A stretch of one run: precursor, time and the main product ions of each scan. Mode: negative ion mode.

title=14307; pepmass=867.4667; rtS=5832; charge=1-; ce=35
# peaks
  557.5970 = 7
  575.5743 = 12
  703.6020 = 26
  721.5403 = 100
  722.3869 = 1
  848.8920 = 1
  850.5170 = 2
//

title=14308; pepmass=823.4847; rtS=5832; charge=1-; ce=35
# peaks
  251.0750 = 9
  269.1403 = 37
  300.1083 = 21
  340.9390 = 12
  372.3440 = 22
  397.2747 = 17
  457.3975 = 25
  466.4789 = 20
  473.3271 = 36
  493.3883 = 24
  494.1282 = 51
  504.3062 = 23
  541.2502 = 28
  566.3197 = 37
  609.5936 = 19
  615.4147 = 25
  619.3571 = 15
  709.9480 = 15
  715.3742 = 47
  721.4941 = 27
  737.2036 = 33
  753.3271 = 13
  756.3401 = 13
  762.4855 = 38
  766.4510 = 15
  779.6140 = 100
  781.4540 = 22
  786.4351 = 14
  787.5578 = 52
  788.3651 = 59
  789.3842 = 11
  790.6154 = 65
  795.9699 = 22
  804.5730 = 16
  807.2759 = 16
  808.1782 = 51
//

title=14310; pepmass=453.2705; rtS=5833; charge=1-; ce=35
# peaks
  407.3825 = 100
  434.9772 = 7
//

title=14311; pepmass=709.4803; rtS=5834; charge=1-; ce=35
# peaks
  279.2719 = 100
  388.3435 = 3
  447.3403 = 18
  448.3916 = 4
  623.4551 = 1
  692.4521 = 2
//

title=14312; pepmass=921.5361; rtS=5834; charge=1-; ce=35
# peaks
  396.9301 = 1
  413.4634 = 4
  414.3195 = 2
  415.2598 = 4
  431.3274 = 5
  433.2042 = 5
  487.3623 = 10
  488.5089 = 6
  489.3354 = 7
  490.5130 = 2
  505.4407 = 7
  506.3102 = 4
  507.4211 = 6
  508.4521 = 5
  564.4258 = 2
  720.8102 = 1
  757.5563 = 5
  758.5848 = 2
  759.2664 = 1
  775.5212 = 69
  776.6454 = 100
  878.0533 = 1
  904.8472 = 2
//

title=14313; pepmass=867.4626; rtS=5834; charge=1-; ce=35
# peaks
  539.6058 = 1
  557.5804 = 3
  575.5036 = 7
  597.4041 = 2
  613.5160 = 1
  703.5894 = 17
  721.5154 = 100
  722.5746 = 4
  835.7281 = 2
  849.6567 = 2
  850.7497 = 3
//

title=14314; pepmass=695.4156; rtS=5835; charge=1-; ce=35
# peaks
  202.9815 = 4
  271.0482 = 3
  291.7094 = 2
  313.3491 = 7
  315.3576 = 3
  369.3540 = 8
  432.8771 = 4
  442.1308 = 5
  443.0876 = 4
  453.3624 = 4
  487.5060 = 16
  509.4858 = 4
  513.7113 = 7
  519.0974 = 6
  522.7656 = 6
  535.3465 = 4
  564.7166 = 12
  578.9614 = 4
  579.6697 = 2
  589.7222 = 9
  611.5675 = 10
  615.6201 = 9
  619.4393 = 12
  623.2545 = 15
  631.0836 = 100
  633.7603 = 6
  635.6235 = 3
  636.2360 = 8
  648.7487 = 8
  650.3915 = 5
  651.5024 = 18
  659.5019 = 8
  667.9509 = 6
  677.3938 = 18
  678.3104 = 6
  691.3785 = 7
//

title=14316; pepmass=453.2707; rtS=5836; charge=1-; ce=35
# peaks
  407.3647 = 100
  434.9931 = 5
//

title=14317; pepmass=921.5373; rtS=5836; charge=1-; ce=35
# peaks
  413.3112 = 5
  414.4106 = 1
  415.4771 = 1
  431.7164 = 7
  432.6838 = 2
  433.3291 = 7
  487.4583 = 10
  488.5634 = 2
  489.4365 = 3
  490.4144 = 3
  505.3896 = 18
  506.5536 = 9
  507.3284 = 9
  508.3721 = 5
  757.5094 = 6
  758.6574 = 3
  775.6070 = 100
  776.6318 = 59
  862.8585 = 1
//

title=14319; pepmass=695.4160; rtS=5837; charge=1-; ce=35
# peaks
  207.0287 = 6
  263.3067 = 9
  301.1512 = 9
  311.2262 = 13
  343.3641 = 3
  369.1425 = 5
  381.3488 = 5
  393.3845 = 11
  399.3305 = 8
  417.3598 = 6
  447.3115 = 4
  457.2686 = 14
  461.4773 = 4
  463.1807 = 3
  487.2405 = 10
  509.4005 = 4
  513.4807 = 7
  523.5034 = 8
  535.2355 = 9
  541.9836 = 5
  577.5106 = 5
  580.9962 = 4
  586.4143 = 8
  605.5524 = 3
  606.6019 = 3
  611.9528 = 2
  621.1846 = 24
  631.0790 = 100
  635.4290 = 2
  639.3713 = 2
  647.7469 = 5
  649.4113 = 3
  651.0696 = 38
  677.3870 = 53
  678.3980 = 5
  680.1608 = 4
//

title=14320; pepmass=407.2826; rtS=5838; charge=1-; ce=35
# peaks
  329.3451 = 2
  343.3872 = 4
  361.1607 = 1
  389.3662 = 100
//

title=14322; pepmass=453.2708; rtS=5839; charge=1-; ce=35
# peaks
  407.3277 = 100
  435.0873 = 6
//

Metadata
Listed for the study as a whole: Petroselinum crispum, blank sample
Mass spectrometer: LTQ-FT (Thermo Fisher Scientific)
Sample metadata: organism: Petroselinum crispum; treatment: cultivation shelf grown; cultivar: Paramount
Study: LC-MS analysis of parsley
